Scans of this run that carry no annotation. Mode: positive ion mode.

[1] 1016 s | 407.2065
(66.0057 5%)  (80.9463 3%)  (90.9736 7%)  (94.0630 7%)  (116.0671 10%)  (160.0416 9%)  (165.0514 3%)  (177.0880 11%)  (216.9212 6%)  (228.0380 10%)  (251.1258 3%)  (266.1756 4%)  (292.2268 4%)  (301.1334 6%)  (329.2101 4%)  (331.0851 4%)  (332.1781 9%)  (333.1596 3%)  (334.1659 3%)  (334.3484 3%)  (334.7858 3%)  (335.7959 3%)  (377.1614 7%)  (377.2231 4%)  (378.2285 6%)  (387.8687 3%)  (391.2095 12%)  (407.2034 100%)

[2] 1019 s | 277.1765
(82.9435 19%)  (98.0956 21%)  (121.0626 26%)  (133.0642 46%)  (133.1085 3%)  (133.1252 2%)  (173.1255 48%)  (173.1665 4%)  (173.1847 3%)  (173.2183 1%)  (199.1360 6%)  (277.1790 100%)

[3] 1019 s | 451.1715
(82.9434 9%)  (89.0591 4%)  (107.0430 4%)  (145.0637 8%)  (155.0376 17%)  (167.0450 7%)  (193.0837 19%)  (193.1100 3%)  (208.1018 6%)  (213.0761 14%)  (236.0893 3%)  (249.1074 10%)  (287.2020 12%)  (295.1443 2%)  (321.1356 3%)  (337.1961 12%)  (354.1281 10%)  (355.1380 7%)  (363.2039 7%)  (368.1209 37%)  (368.2067 3%)  (376.3387 10%)  (397.1115 2%)  (421.2204 3%)  (424.2307 4%)  (433.2061 3%)  (433.2550 9%)  (451.1712 100%)

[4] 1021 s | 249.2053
(60.0506 34%)  (60.0776 3%)  (73.0717 4%)  (75.0453 53%)  (95.0842 64%)  (95.1209 4%)  (145.0239 40%)  (145.0559 3%)  (152.1033 100%)  (152.1568 8%)  (162.9859 49%)  (163.0204 6%)  (164.9296 55%)  (164.9762 3%)  (173.0948 21%)  (193.0675 33%)  (227.7563 12%)

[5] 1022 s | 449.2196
(155.0702 63%)  (177.1102 39%)  (183.0995 40%)  (217.0176 13%)  (244.9443 17%)  (247.7669 12%)  (257.0762 36%)  (275.1214 27%)  (277.1377 32%)  (277.8034 45%)  (293.1368 77%)  (315.0569 35%)  (331.3134 8%)  (338.8356 19%)  (344.3161 49%)  (348.2275 10%)  (349.1626 16%)  (365.2434 55%)  (381.1387 26%)  (383.1398 37%)  (393.1476 100%)  (393.2562 19%)  (395.1678 22%)  (395.3731 12%)  (397.1149 16%)  (397.6524 9%)  (402.9232 32%)  (421.2513 36%)

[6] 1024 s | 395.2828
(62.9797 13%)  (73.0641 48%)  (83.0475 25%)  (83.0979 1%)  (99.0796 24%)  (99.1073 1%)  (140.1427 35%)  (140.1714 3%)  (173.2093 3%)  (221.1128 25%)  (223.8876 8%)  (244.8679 8%)  (257.9596 3%)  (259.7224 2%)  (299.1267 9%)  (307.1083 5%)  (321.1631 3%)  (332.0115 2%)  (395.2867 100%)

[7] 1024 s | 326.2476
(80.9471 94%)  (83.0863 4%)  (86.0606 5%)  (118.0003 62%)  (120.8851 23%)  (123.1145 52%)  (123.1379 10%)  (123.1616 2%)  (129.9869 31%)  (134.0171 89%)  (134.0491 6%)  (134.0697 4%)  (136.0617 25%)  (143.0566 17%)  (144.9687 3%)  (149.1310 100%)  (149.1769 6%)  (165.8690 29%)  (167.0660 75%)  (167.1197 2%)  (176.9599 59%)  (210.9850 27%)  (244.1734 31%)  (248.2381 18%)  (251.1518 8%)  (265.1207 40%)  (265.1674 3%)  (281.2346 26%)

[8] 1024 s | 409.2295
(63.0428 100%)  (63.0657 12%)  (83.0456 7%)  (90.9760 34%)  (123.1149 49%)  (132.0988 23%)  (141.9549 33%)  (141.9814 40%)  (193.0797 35%)  (195.0598 40%)  (243.3022 11%)  (252.0789 14%)  (274.9351 21%)  (291.1523 15%)  (302.6725 8%)  (302.7911 11%)  (311.1522 30%)  (317.0946 33%)  (330.1288 19%)  (343.1398 16%)  (349.2005 11%)  (354.8619 70%)  (354.9167 7%)  (371.9208 12%)  (377.2286 69%)  (379.2417 36%)  (379.7941 8%)  (383.7221 12%)

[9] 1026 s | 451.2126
(80.9465 10%)  (99.0803 14%)  (124.0481 9%)  (178.0935 6%)  (191.1014 25%)  (205.1231 15%)  (235.1242 7%)  (251.0812 14%)  (254.0989 6%)  (257.1141 12%)  (278.1465 21%)  (278.2076 13%)  (309.1695 29%)  (333.2119 9%)  (340.0533 9%)  (352.2102 16%)  (353.0881 21%)  (368.1227 22%)  (368.3870 7%)  (373.8699 12%)  (377.1597 22%)  (383.0668 13%)  (383.1390 18%)  (393.2413 22%)  (398.1103 9%)  (406.2333 15%)  (421.1975 21%)  (451.2129 100%)

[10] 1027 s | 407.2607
(72.0038 21%)  (79.0518 22%)  (81.0870 15%)  (90.9763 64%)  (98.9165 38%)  (99.0431 29%)  (111.0799 39%)  (116.0714 39%)  (168.0996 20%)  (193.9437 60%)  (214.2238 34%)  (220.1927 40%)  (252.9090 22%)  (280.3199 24%)  (291.1519 31%)  (304.2205 33%)  (309.1057 37%)  (333.1720 14%)  (344.7984 22%)  (348.1575 75%)  (349.1935 18%)  (366.2039 21%)  (377.2265 100%)  (378.2343 15%)  (388.8575 23%)  (389.2078 51%)  (389.2617 33%)  (389.3547 15%)

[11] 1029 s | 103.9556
(60.0787 43%)  (62.9280 100%)  (62.9563 5%)  (62.9819 5%)  (64.8881 17%)

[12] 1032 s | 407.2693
(160.0410 51%)  (160.0768 4%)  (162.9056 12%)  (165.0883 5%)  (181.0807 11%)  (217.0663 20%)  (219.0930 4%)  (261.0192 9%)  (279.1617 4%)  (292.2266 9%)  (301.1716 27%)  (310.8875 4%)  (316.8166 18%)  (327.1549 13%)  (334.2136 12%)  (339.1493 3%)  (343.2171 5%)  (349.1928 8%)  (349.2766 6%)  (351.1361 6%)  (355.8903 4%)  (373.2310 13%)  (376.2149 14%)  (377.2289 58%)  (385.9586 3%)  (389.2665 11%)  (407.2715 100%)

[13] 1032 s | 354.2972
(80.9466 11%)  (81.0687 22%)  (81.0900 3%)  (90.9755 100%)  (91.0166 4%)  (121.0605 22%)  (125.0572 31%)  (140.1421 40%)  (142.9398 12%)  (147.8827 8%)  (153.1259 11%)  (158.9613 12%)  (158.9850 4%)  (173.0842 15%)  (194.0839 14%)  (228.9878 6%)  (235.1304 15%)  (258.1055 13%)  (260.1138 3%)  (271.2765 7%)  (279.0571 5%)  (281.0720 5%)  (288.8534 12%)  (297.1436 12%)  (297.1987 18%)  (298.1758 19%)  (323.7777 3%)  (354.2952 72%)

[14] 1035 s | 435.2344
(80.9468 4%)  (118.8573 4%)  (139.0470 17%)  (169.0489 4%)  (189.0883 10%)  (195.1209 6%)  (206.1580 11%)  (224.1676 7%)  (232.9109 6%)  (242.0497 4%)  (275.1697 11%)  (287.1181 7%)  (293.1279 10%)  (305.1727 7%)  (308.6828 4%)  (330.1733 5%)  (334.2689 14%)  (335.7247 4%)  (337.0624 4%)  (337.1189 10%)  (338.0291 4%)  (376.2149 4%)  (377.4513 3%)  (381.1460 14%)  (387.0962 13%)  (400.6830 4%)  (403.2429 3%)  (435.2353 100%)

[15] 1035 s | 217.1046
(79.9898 53%)  (88.9516 39%)  (95.1005 7%)  (95.1157 3%)  (98.9712 10%)  (129.0203 66%)  (129.0441 12%)  (135.9604 5%)  (175.1254 19%)  (217.1039 100%)

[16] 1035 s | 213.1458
(83.0028 10%)  (96.8661 15%)  (96.8832 4%)  (97.0956 10%)  (103.0251 8%)  (130.9298 48%)  (140.9151 98%)  (171.0943 100%)

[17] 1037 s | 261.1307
(62.9816 10%)  (63.0280 1%)  (66.0604 1%)  (85.9957 11%)  (86.0251 1%)  (88.9121 8%)  (90.9773 9%)  (100.9875 1%)  (105.0683 13%)  (105.1256 1%)  (165.1223 6%)  (219.0652 5%)  (234.7661 3%)  (255.9730 1%)  (257.8786 2%)  (261.1306 100%)

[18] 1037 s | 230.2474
(62.0592 63%)  (62.9712 25%)  (74.9285 59%)  (83.0154 3%)  (84.9565 53%)  (114.9163 71%)  (128.1403 85%)  (128.1629 13%)  (158.8912 25%)  (159.0557 15%)  (213.1259 37%)  (213.1754 3%)  (213.2386 100%)  (230.2449 69%)

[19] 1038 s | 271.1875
(61.0473 15%)  (84.9606 37%)  (84.9832 5%)  (85.0018 1%)  (106.0807 5%)  (107.0483 30%)  (108.0416 2%)  (135.0016 32%)  (187.2232 23%)  (212.1867 2%)  (212.2346 22%)  (229.7980 4%)  (237.1833 19%)  (237.2251 3%)  (238.1472 27%)  (238.2123 3%)  (243.2059 5%)  (254.2488 9%)  (271.1888 100%)

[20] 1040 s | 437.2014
(90.9757 4%)  (97.0230 14%)  (99.0401 17%)  (141.0504 9%)  (145.0152 15%)  (167.0354 18%)  (175.0305 9%)  (175.0474 4%)  (180.0756 8%)  (197.0455 3%)  (203.8421 3%)  (208.9323 34%)  (237.0427 20%)  (285.1152 6%)  (303.1192 17%)  (306.1744 13%)  (321.3283 6%)  (321.3693 3%)  (322.1529 10%)  (323.1808 22%)  (346.0527 10%)  (352.1458 22%)  (355.1151 27%)  (358.3054 12%)  (361.2390 6%)  (379.3264 22%)  (390.1965 9%)  (437.1971 100%)

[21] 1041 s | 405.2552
(62.9809 72%)  (89.9695 6%)  (115.8376 7%)  (135.0387 63%)  (163.0763 14%)  (164.9891 7%)  (213.0117 79%)  (220.9457 6%)  (240.1146 15%)  (251.1225 17%)  (263.1231 6%)  (292.8939 7%)  (300.1484 6%)  (302.0534 7%)  (307.7364 9%)  (333.1348 25%)  (337.1730 16%)  (343.1410 38%)  (343.2493 14%)  (344.1558 22%)  (347.1341 15%)  (347.3804 8%)  (349.8124 7%)  (375.2064 19%)  (384.9968 5%)  (389.2647 64%)  (389.7604 10%)  (405.2528 100%)

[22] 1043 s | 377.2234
(87.0785 26%)  (90.9751 25%)  (115.0356 16%)  (127.1135 37%)  (169.0472 22%)  (204.0512 6%)  (211.1657 23%)  (237.1412 11%)  (244.8415 10%)  (305.1674 4%)  (305.8119 5%)  (319.1870 15%)  (321.2002 8%)  (322.0612 19%)  (324.1120 23%)  (332.2223 9%)  (339.1488 13%)  (339.1892 21%)  (342.1788 51%)  (345.2005 42%)  (346.2072 37%)  (347.2135 100%)  (348.1758 6%)  (348.7513 6%)  (349.1789 13%)  (362.3220 5%)  (375.3910 6%)  (377.2260 72%)

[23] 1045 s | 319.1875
(84.0430 43%)  (85.0635 52%)  (88.0738 45%)  (88.0931 8%)  (115.0750 71%)  (122.1071 80%)  (122.1493 5%)  (135.9688 33%)  (136.0988 28%)  (169.0181 68%)  (169.0540 7%)  (184.8878 22%)  (208.9279 24%)  (226.1350 32%)  (238.0332 59%)  (245.1474 31%)  (261.1415 9%)  (263.1907 48%)  (275.1970 46%)  (289.1745 17%)  (301.1753 28%)  (302.2403 16%)  (303.1883 37%)  (319.1841 100%)

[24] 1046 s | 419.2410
(114.0597 15%)  (133.0998 7%)  (148.0249 21%)  (148.0470 5%)  (170.1147 27%)  (202.0074 6%)  (216.9172 27%)  (216.9794 2%)  (223.0960 6%)  (252.0855 9%)  (285.1047 7%)  (285.2929 7%)  (285.3105 4%)  (305.1718 15%)  (309.8713 11%)  (313.1454 4%)  (327.1945 15%)  (327.2488 3%)  (331.9423 8%)  (341.2606 10%)  (361.1790 30%)  (361.2346 3%)  (361.2664 3%)  (362.0174 6%)  (384.7990 8%)  (389.2623 5%)  (411.8605 4%)  (419.2389 100%)

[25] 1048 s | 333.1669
(90.9759 12%)  (96.0780 14%)  (123.0774 12%)  (126.1183 6%)  (129.9938 5%)  (149.0648 6%)  (149.0901 5%)  (151.0740 13%)  (160.0334 5%)  (196.9605 13%)  (203.0975 6%)  (204.1801 2%)  (209.0773 11%)  (227.1418 10%)  (263.0662 3%)  (270.2774 4%)  (270.7184 5%)  (277.0990 7%)  (277.6932 2%)  (298.8483 9%)  (303.1913 15%)  (317.2937 3%)  (317.7526 2%)  (333.1642 100%)

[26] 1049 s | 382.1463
(80.9465 6%)  (81.0324 7%)  (81.0685 13%)  (101.0964 11%)  (114.0225 3%)  (128.1052 4%)  (185.0548 5%)  (196.7751 5%)  (209.1131 7%)  (213.0347 100%)  (213.1906 3%)  (214.0416 9%)  (215.2381 4%)  (222.1082 21%)  (235.0915 2%)  (235.1402 3%)  (235.8978 11%)  (236.2983 4%)  (241.0963 12%)  (265.1516 20%)  (277.0369 6%)  (279.2037 4%)  (280.1829 18%)  (280.2145 3%)  (335.1451 31%)  (337.1533 5%)  (351.1845 4%)  (366.8336 11%)

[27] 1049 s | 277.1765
(69.0720 35%)  (69.0935 3%)  (80.9473 100%)  (80.9991 4%)  (94.9088 24%)  (145.0125 32%)  (145.0650 2%)  (148.9769 53%)  (188.0772 83%)  (188.1376 6%)  (188.1567 3%)  (207.1689 11%)  (220.1708 25%)  (233.1889 35%)  (235.1686 13%)  (245.1516 25%)  (277.1779 87%)

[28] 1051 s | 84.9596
(61.1910 17%)  (84.9595 100%)

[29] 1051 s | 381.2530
(80.9491 9%)  (142.0245 8%)  (142.1226 4%)  (183.0956 4%)  (183.1720 15%)  (195.0627 13%)  (195.0917 3%)  (200.8628 5%)  (213.0360 100%)  (214.0358 24%)  (219.1097 4%)  (240.2337 40%)  (242.9062 3%)  (250.1525 9%)  (255.0517 8%)  (267.1183 3%)  (278.1806 6%)  (278.2038 9%)  (278.9527 4%)  (323.2436 20%)  (323.2620 18%)  (324.7346 5%)  (335.1453 20%)  (336.1514 7%)  (349.2271 8%)  (350.2026 5%)  (362.8652 4%)  (381.2507 39%)

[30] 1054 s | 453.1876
(94.0380 5%)  (107.9660 7%)  (155.1056 5%)  (164.9298 8%)  (237.1183 1%)  (258.1484 7%)  (280.9245 5%)  (280.9549 1%)  (281.2037 7%)  (317.0846 4%)  (319.1084 3%)  (319.3669 2%)  (338.1505 1%)  (373.2031 2%)  (394.2605 4%)  (399.7851 2%)  (409.0975 1%)  (423.2713 3%)  (437.2442 5%)  (453.1887 100%)

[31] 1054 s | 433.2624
(80.0217 19%)  (90.9749 14%)  (96.9187 17%)  (122.0570 14%)  (126.0528 47%)  (169.1185 12%)  (193.1182 22%)  (236.8022 7%)  (239.0897 14%)  (241.0175 4%)  (261.1013 5%)  (262.2062 8%)  (290.1380 7%)  (307.2720 31%)  (319.9629 7%)  (323.1542 16%)  (330.8029 6%)  (333.1506 7%)  (347.1794 5%)  (365.0821 15%)  (365.2775 100%)  (365.8246 5%)  (365.9667 5%)  (366.2801 40%)  (376.1073 12%)  (391.2439 7%)  (392.2043 4%)  (419.3114 11%)

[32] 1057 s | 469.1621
(80.9463 65%)  (82.9455 37%)  (83.0839 68%)  (85.9933 41%)  (176.9619 31%)  (205.0797 52%)  (220.9340 56%)  (226.9495 21%)  (250.1485 8%)  (255.1135 48%)  (256.0866 16%)  (258.9593 57%)  (311.8890 24%)  (313.1362 35%)  (314.2338 13%)  (319.0478 10%)  (334.9091 41%)  (355.0173 32%)  (365.2797 15%)  (366.1198 12%)  (366.3892 23%)  (390.7588 14%)  (391.7663 30%)  (411.2731 57%)  (411.3384 8%)  (425.2208 55%)  (453.9080 39%)  (469.1672 100%)

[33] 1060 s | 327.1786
(71.0840 3%)  (85.9979 18%)  (86.0452 1%)  (87.0437 27%)  (87.0706 2%)  (94.0638 6%)  (98.9834 9%)  (118.0882 5%)  (129.0896 9%)  (159.8852 3%)  (159.8991 2%)  (164.8700 8%)  (165.0851 3%)  (165.1147 3%)  (198.1055 9%)  (223.0945 14%)  (223.1575 1%)  (234.8569 3%)  (240.2322 6%)  (251.8868 3%)  (253.1402 32%)  (254.1393 5%)  (270.2741 10%)  (270.3211 1%)  (270.7798 2%)  (283.1570 9%)  (284.1455 7%)  (327.1765 100%)

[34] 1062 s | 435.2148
(90.9763 43%)  (96.9205 27%)  (123.0417 34%)  (146.9800 5%)  (193.0869 18%)  (221.0780 30%)  (232.1383 18%)  (254.8995 23%)  (261.1425 12%)  (266.1386 17%)  (279.1516 13%)  (294.1745 6%)  (295.1511 13%)  (304.1958 19%)  (312.2858 18%)  (315.1585 12%)  (320.1525 23%)  (323.1146 9%)  (323.7518 8%)  (345.1974 14%)  (346.0492 19%)  (355.2853 10%)  (362.2003 18%)  (379.1729 100%)  (380.1728 42%)  (403.2386 23%)  (405.2579 26%)  (418.2236 5%)

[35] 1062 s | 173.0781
(92.9002 41%)  (92.9449 4%)  (108.0245 11%)  (113.0155 57%)  (113.0428 7%)  (128.0257 52%)  (132.8996 100%)  (134.9400 26%)  (145.0737 29%)  (146.0824 37%)  (160.1149 8%)

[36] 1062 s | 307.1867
(68.9740 100%)  (69.0093 6%)  (69.0223 2%)  (81.0297 17%)  (83.0086 39%)  (95.0823 31%)  (96.9703 46%)  (174.8771 8%)  (185.9798 24%)  (191.1757 33%)  (206.2013 13%)  (216.7767 3%)  (266.0092 18%)  (266.2209 75%)  (266.2650 6%)  (266.2949 2%)  (278.2068 27%)  (304.3490 14%)

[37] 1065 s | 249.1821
(95.0846 42%)  (124.9903 25%)  (152.0438 8%)  (203.2067 7%)  (204.8922 73%)  (204.9461 7%)  (222.1451 35%)  (222.2042 3%)  (243.8911 23%)  (249.1798 100%)

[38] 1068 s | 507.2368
(71.0836 36%)  (80.9465 30%)  (82.9423 22%)  (189.0165 5%)  (189.9322 9%)  (236.1363 29%)  (239.0623 11%)  (254.9048 16%)  (289.1425 15%)  (294.2391 32%)  (307.3363 8%)  (311.1221 6%)  (329.7143 6%)  (349.1969 15%)  (350.1711 10%)  (354.8643 6%)  (373.4492 14%)  (388.2008 27%)  (391.2070 15%)  (394.2260 8%)  (406.2302 23%)  (415.2849 7%)  (419.2013 20%)  (425.0870 13%)  (433.3238 15%)  (438.7862 5%)  (490.1902 8%)  (507.2390 100%)

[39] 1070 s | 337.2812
(60.0805 30%)  (107.0473 28%)  (107.0829 11%)  (121.0548 7%)  (155.1398 46%)  (162.0684 21%)  (162.0931 4%)  (186.2161 9%)  (207.1333 15%)  (207.1486 4%)  (214.1785 13%)  (221.2242 16%)  (234.1432 7%)  (247.8969 5%)  (252.9114 19%)  (259.1954 4%)  (279.1908 19%)  (297.3017 8%)  (304.2406 20%)  (304.2856 3%)  (305.2149 7%)  (307.1825 20%)  (307.7440 6%)  (308.1860 22%)  (314.8080 2%)  (321.1990 13%)  (337.2831 100%)

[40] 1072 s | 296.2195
(81.0205 17%)  (81.0556 17%)  (81.9100 8%)  (85.0633 6%)  (98.9605 13%)  (98.9803 2%)  (109.8838 4%)  (112.9872 13%)  (133.0631 11%)  (139.9979 5%)  (144.9261 14%)  (158.9210 15%)  (160.9884 9%)  (193.1440 23%)  (193.1816 3%)  (213.0671 23%)  (222.0347 15%)  (222.0839 1%)  (222.2767 2%)  (240.2700 3%)  (260.8394 23%)  (264.1904 33%)  (264.2587 1%)  (265.0969 17%)  (296.2186 100%)

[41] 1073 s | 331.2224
(113.8850 3%)  (121.0640 12%)  (133.0834 24%)  (137.0957 13%)  (150.0104 39%)  (150.0444 3%)  (203.1030 22%)  (242.1481 51%)  (242.1855 9%)  (272.7525 3%)  (272.9016 4%)  (275.0854 33%)  (275.1308 2%)  (287.1429 36%)  (293.1425 20%)  (299.1770 34%)  (331.2193 100%)

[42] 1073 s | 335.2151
(64.9773 46%)  (65.0174 3%)  (66.0067 32%)  (69.0707 17%)  (124.1112 100%)  (124.1593 5%)  (131.9903 27%)  (132.0180 3%)  (133.0960 4%)  (136.0519 31%)  (136.1283 3%)  (211.1430 46%)  (211.1881 6%)  (211.2241 2%)  (261.8914 16%)  (263.8897 6%)  (273.2180 9%)  (303.1336 7%)  (306.1709 9%)  (319.2202 13%)  (335.2195 29%)

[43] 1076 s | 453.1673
(123.1153 1%)  (181.0212 2%)  (199.1338 1%)  (216.1472 1%)  (223.0444 1%)  (225.1074 1%)  (237.1050 1%)  (243.0793 3%)  (315.8402 1%)  (319.1098 2%)  (320.1201 1%)  (335.2140 1%)  (357.0193 1%)  (393.1019 1%)  (395.2140 1%)  (397.4627 1%)  (409.2194 3%)  (453.1669 100%)

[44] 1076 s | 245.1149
(73.0276 46%)  (83.0477 34%)  (99.0420 61%)  (99.0699 9%)  (113.0259 31%)  (160.8953 45%)  (160.9900 100%)  (171.1191 30%)  (171.1374 8%)  (172.9396 30%)  (191.0361 30%)  (206.1297 89%)  (206.1733 9%)  (215.0878 13%)  (228.1387 27%)

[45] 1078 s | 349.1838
(71.0844 7%)  (80.9482 3%)  (88.0218 29%)  (88.0702 1%)  (123.0377 16%)  (123.0689 2%)  (129.0278 9%)  (129.0526 1%)  (136.0580 6%)  (142.9354 5%)  (146.1025 3%)  (147.1197 3%)  (177.0877 6%)  (193.0804 2%)  (197.8886 2%)  (208.1055 5%)  (208.1394 1%)  (215.0702 5%)  (222.0916 5%)  (247.1613 5%)  (254.1753 6%)  (270.2447 11%)  (270.2785 2%)  (284.9174 7%)  (284.9698 1%)  (290.2454 9%)  (291.1920 10%)  (349.1815 100%)

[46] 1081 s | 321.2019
(74.0596 11%)  (74.0863 1%)  (119.0162 13%)  (155.0695 19%)  (155.1395 1%)  (162.0665 26%)  (162.1197 3%)  (163.9334 10%)  (176.0504 2%)  (206.9063 14%)  (211.1636 2%)  (217.1566 3%)  (227.8466 4%)  (261.1493 12%)  (276.9167 9%)  (277.1659 2%)  (305.1674 6%)  (321.2032 100%)

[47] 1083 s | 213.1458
(69.0688 100%)  (140.9146 38%)

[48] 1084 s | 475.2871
(109.0341 4%)  (135.0035 12%)  (190.1313 13%)  (216.9814 17%)  (228.9351 11%)  (232.1233 6%)  (270.8636 6%)  (270.9709 13%)  (282.9035 8%)  (320.1845 5%)  (323.7905 5%)  (325.1018 14%)  (333.1830 10%)  (350.8609 4%)  (371.3746 2%)  (406.9400 4%)  (408.7950 3%)  (421.4832 3%)  (428.3684 3%)  (433.2146 3%)  (435.2316 6%)  (443.7619 5%)  (443.9532 3%)  (444.2822 3%)  (445.2141 2%)  (446.2241 10%)  (459.7939 6%)  (475.2872 100%)

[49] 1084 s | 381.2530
(80.9467 100%)  (80.9866 8%)  (82.9444 25%)  (83.0852 9%)  (120.0539 21%)  (122.9567 5%)  (142.9396 40%)  (197.9715 4%)  (210.1539 34%)  (217.1560 15%)  (247.9424 18%)  (247.9751 5%)  (283.1461 35%)  (307.1077 16%)  (307.1385 3%)  (309.1435 53%)  (309.1840 6%)  (317.2596 26%)  (321.2914 45%)  (323.2466 10%)  (337.1708 15%)  (341.9567 17%)  (364.2634 24%)

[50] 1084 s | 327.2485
(60.9789 5%)  (69.0946 2%)  (87.0426 10%)  (95.0241 4%)  (98.9842 34%)  (99.0249 2%)  (118.9267 19%)  (118.9777 1%)  (129.9874 9%)  (221.1491 16%)  (240.8403 15%)  (268.2628 21%)  (268.3027 2%)  (295.1097 9%)  (303.9591 3%)  (305.9031 1%)  (312.0527 1%)  (327.2519 100%)

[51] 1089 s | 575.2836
(80.9465 6%)  (233.0529 1%)  (237.1985 1%)  (269.8846 1%)  (304.8925 2%)  (327.1765 3%)  (333.3059 2%)  (350.2044 3%)  (354.1602 3%)  (356.9025 6%)  (359.1899 1%)  (370.1120 2%)  (376.0047 2%)  (376.0265 1%)  (379.1711 4%)  (380.8439 1%)  (407.8279 7%)  (445.0562 2%)  (455.3304 7%)  (455.5337 1%)  (456.8211 2%)  (486.7685 3%)  (531.3190 1%)  (539.3116 4%)  (541.3463 1%)  (554.8066 13%)  (554.8995 1%)  (575.2834 100%)

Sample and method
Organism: Homo sapiens
Instrument: 6540 Q-TOF LC/MS
Sample: material: MAIT cells (CD161+ TCR Va7.2+), intracellular extract; treatment: anti-CD3/CD28 antibodies; time: 16 h
Title: Metabolomics Workbench ST001653 - GNPS Mucosal-Associated-Invariant-T (MAIT) cells stimulated with IL-12/IL-12, anti-CD3/CD28 or both for 16 hours
Repository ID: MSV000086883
